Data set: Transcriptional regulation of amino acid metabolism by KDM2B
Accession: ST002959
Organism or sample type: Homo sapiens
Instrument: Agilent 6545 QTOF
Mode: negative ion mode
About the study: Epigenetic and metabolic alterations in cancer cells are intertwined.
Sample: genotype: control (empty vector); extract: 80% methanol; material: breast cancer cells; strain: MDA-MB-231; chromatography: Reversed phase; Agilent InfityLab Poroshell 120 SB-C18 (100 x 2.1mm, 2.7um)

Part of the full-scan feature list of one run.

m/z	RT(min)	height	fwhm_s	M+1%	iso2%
588.290	7.68	6.7e4	4	32	52
171.065	7.68	4.8e4	14	-	-
275.058	7.69	7.7e4	50	-	-
192.066	7.69	7.1e4	4	-	-
289.012	7.69	4.5e4	11	-	-
127.075	7.69	4.3e4	4	-	-
231.087	7.70	7.7e4	5	-	-
586.252	7.73	9.1e4	5	62	-
159.007	7.74	1.1e5	4	-	-
334.997	7.74	3.7e4	59	-	-
207.012	7.75	7.7e4	4	-	-
206.033	7.75	3.8e4	135	-	-
247.118	7.75	3.5e4	4	-	-
373.209	7.77	1.5e5	4	20	-
369.069	7.78	2.1e5	4	18	32
172.097	7.78	1.2e5	4	-	-
874.885	7.78	1.0e5	5	94	-
364.188	7.78	4.8e4	5	19	-
379.097	7.78	4.7e4	4	17	-
433.017	7.78	4.3e4	5	20	15
355.073	7.79	6.7e4	4	23	-
522.239	7.80	1.4e5	4	21	-
158.978	7.80	1.1e5	5	-	-
558.233	7.80	4.2e4	4	29	-
207.029	7.80	4.5e4	30	-	-
179.034	7.80	4.1e4	9	-	-
170.986	7.84	4.1e4	20	-	-
279.066	7.86	3.0e5	5	-	-
275.104	7.86	2.4e5	4	-	-
278.070	7.86	2.1e5	4	-	-
119.049	7.86	8.1e4	4	9	-
322.076	7.86	7.6e4	5	-	-
323.073	7.86	7.6e4	5	17	-
950.540	7.86	5.6e4	5	89	-
973.542	7.86	3.9e4	4	92	-
147.044	7.87	1.6e5	4	-	-
371.230	7.87	5.1e4	5	27	-
329.160	7.87	5.0e4	8	-	-
441.228	7.88	2.2e5	4	23	35
451.257	7.88	9.5e4	4	23	-
473.239	7.88	4.6e4	4	23	-
202.038	7.88	5.5e4	32	-	-
328.224	7.90	4.2e4	5	-	-
962.909	7.90	4.0e4	4	99	-
488.227	7.90	3.7e4	6	23	-
182.987	7.91	8.4e4	221	-	-
313.132	7.93	9.2e4	4	20	36
345.144	7.93	3.7e4	4	-	-
321.057	7.93	3.4e4	14	-	-
164.835	7.94	9.8e4	12	-	-
801.379	7.95	3.5e4	4	84	-
229.108	7.97	8.7e4	20	-	-
887.107	7.97	3.7e4	2	-	-
159.007	7.99	1.1e5	12	-	-
911.485	7.99	4.0e4	5	48	16
186.113	8.00	2.1e5	5	-	-
164.926	8.00	9.1e4	9	-	-
333.120	8.01	7.0e4	6	16	-
542.735	8.03	5.1e4	4	47	-
392.164	8.04	2.8e5	4	22	4
158.978	8.05	1.2e5	15	-	-
236.999	8.05	3.8e4	92	-	-
686.282	8.06	2.0e5	4	32	9
380.166	8.06	5.7e4	4	21	-
846.372	8.08	9.2e4	4	72	-
206.082	8.14	5.5e4	3	-	-
236.092	8.15	2.3e5	5	-	-
159.007	8.15	1.1e5	4	-	-
164.835	8.15	9.9e4	8	-	-
597.332	8.16	6.2e4	5	65	-
479.197	8.16	3.8e4	4	26	-
247.118	8.17	1.6e5	10	-	-
473.225	8.19	1.4e5	5	31	4
188.997	8.20	5.7e4	39	-	-
527.215	8.22	1.3e5	4	34	6
179.034	8.22	5.9e4	19	14	-
223.019	8.23	1.1e5	82	-	-
449.241	8.25	1.8e5	4	29	-
323.070	8.25	3.5e4	13	-	-
199.097	8.27	1.1e5	21	15	-
346.180	8.28	5.1e4	4	-	-
158.978	8.28	1.2e5	11	-	-
521.210	8.28	3.9e4	4	25	-
164.034	8.29	5.8e4	4	-	-
196.024	8.29	4.4e4	4	-	-
311.140	8.30	1.5e5	4	19	-
180.988	8.31	1.0e5	7	-	-
267.010	8.31	5.3e4	169	-	-
362.209	8.32	1.2e5	4	17	-
144.044	8.33	9.2e4	5	-	-
133.011	8.33	4.3e4	8	-	-
223.024	8.37	1.9e5	3	15	-
302.991	8.37	3.5e4	10	-	-
237.034	8.40	3.8e4	3	-	-
242.990	8.40	3.6e4	16	-	-
682.770	8.41	2.1e5	4	60	-
174.023	8.41	7.3e4	109	-	-
285.001	8.41	7.1e4	161	-	-
164.835	8.43	8.6e4	7	-	-
273.135	8.43	7.5e4	25	-	-
188.932	8.43	5.5e4	3	-	-
257.103	8.44	1.2e5	13	16	-
127.000	8.44	4.7e4	54	-	-
236.999	8.45	4.3e4	20	-	-
780.887	8.45	3.8e4	4	72	-
458.106	8.46	8.1e4	5	24	-
342.240	8.46	3.8e4	5	25	-
630.138	8.48	4.6e4	4	-	-
165.037	8.48	3.7e4	4	-	-
210.999	8.50	8.2e4	170	-	-
776.812	8.51	5.5e4	5	86	-
188.997	8.51	5.5e4	14	-	-
231.050	8.54	7.5e4	53	-	-
357.215	8.58	3.1e5	4	19	-
330.204	8.59	3.6e4	4	-	-
573.116	8.61	4.9e4	4	24	14
201.022	8.61	4.4e4	4	-	-
302.991	8.61	3.6e4	7	-	-
469.268	8.62	1.5e5	4	21	-
188.932	8.62	5.5e4	4	-	-
359.172	8.62	4.8e4	10	-	-
180.988	8.64	1.2e5	16	-	-
392.183	8.64	5.7e4	4	-	-
355.065	8.65	1.2e5	5	22	-
792.877	8.65	5.3e4	3	79	-
527.251	8.65	4.2e4	3	20	-
347.135	8.66	1.3e5	5	-	-
303.055	8.66	3.9e4	4	-	-
127.075	8.68	1.5e5	4	-	-
358.198	8.68	3.6e4	4	-	-
244.985	8.69	1.9e5	139	-	-
348.192	8.69	1.6e5	4	21	-
158.978	8.69	1.2e5	4	-	-
180.899	8.70	1.0e5	3	-	-
759.181	8.73	2.1e5	5	38	19
342.240	8.73	1.4e5	5	21	-
159.007	8.73	1.2e5	16	-	-
379.086	8.73	1.1e5	4	36	-
188.932	8.73	5.3e4	6	-	-
152.996	8.73	5.0e4	171	-	-
333.018	8.74	5.8e4	45	-	-
314.209	8.75	4.9e4	5	-	-
267.051	8.76	1.2e5	3	11	-
407.207	8.76	3.9e4	5	21	37
257.103	8.77	1.3e5	13	15	-
168.029	8.77	6.4e4	5	-	-
347.135	8.78	1.8e5	4	-	-
224.918	8.78	1.5e5	42	-	-
497.240	8.78	5.5e4	4	24	-
164.926	8.79	7.5e4	5	-	-
302.991	8.79	3.9e4	4	-	-
330.204	8.81	4.1e4	4	-	-
986.963	8.81	3.5e4	4	88	-
333.092	8.82	2.8e5	5	20	-
235.041	8.85	4.7e4	7	-	-
372.214	8.85	4.0e4	4	-	-
188.932	8.86	5.1e4	6	-	-
192.989	8.87	1.2e5	145	-	-
364.188	8.89	1.5e5	4	22	-
458.106	8.90	1.0e5	5	21	10
173.044	8.90	7.5e4	3	-	-
566.310	8.90	6.8e4	4	26	-
188.997	8.90	5.1e4	11	-	-
721.297	8.91	5.1e4	3	39	8
281.045	8.91	3.9e4	13	-	-
166.014	8.93	3.5e4	49	-	-
222.077	8.96	3.7e4	8	-	-
229.108	8.97	1.3e5	7	-	-
374.211	8.98	1.4e5	5	-	-
173.081	8.98	8.5e4	13	-	-
256.155	8.98	5.2e4	5	-	-
281.005	8.98	3.4e4	6	-	-
188.997	8.99	5.1e4	11	-	-
287.150	8.99	3.6e4	6	-	-
642.785	9.00	2.2e5	4	64	-
321.018	9.00	5.6e4	5	-	-
336.993	9.00	4.2e4	31	-	-
662.333	9.00	3.7e4	4	72	-
479.197	9.01	5.0e4	4	26	-
92.994	9.03	8.2e4	16	-	-
137.023	9.04	1.7e5	8	-	-
287.114	9.05	4.4e4	16	-	-
180.988	9.06	1.1e5	23	-	-
630.138	9.06	6.8e4	4	33	20
190.018	9.06	3.8e4	17	-	-
164.835	9.07	9.8e4	38	-	-
315.145	9.08	8.8e4	9	-	-
231.006	9.09	9.3e4	27	-	-
697.344	9.09	8.8e4	4	95	-
534.293	9.09	3.4e4	4	36	-
379.097	9.10	5.0e4	4	21	-
573.116	9.12	9.9e4	5	29	11
712.310	9.13	1.5e5	4	75	-
235.022	9.14	5.1e4	5	-	-
281.045	9.15	3.8e4	11	-	-
560.234	9.16	1.6e5	5	57	-
231.087	9.18	1.2e5	4	-	-
267.011	9.18	5.1e4	89	-	-
342.240	9.19	1.5e5	4	20	-
93.006	9.19	7.1e4	5	-	-
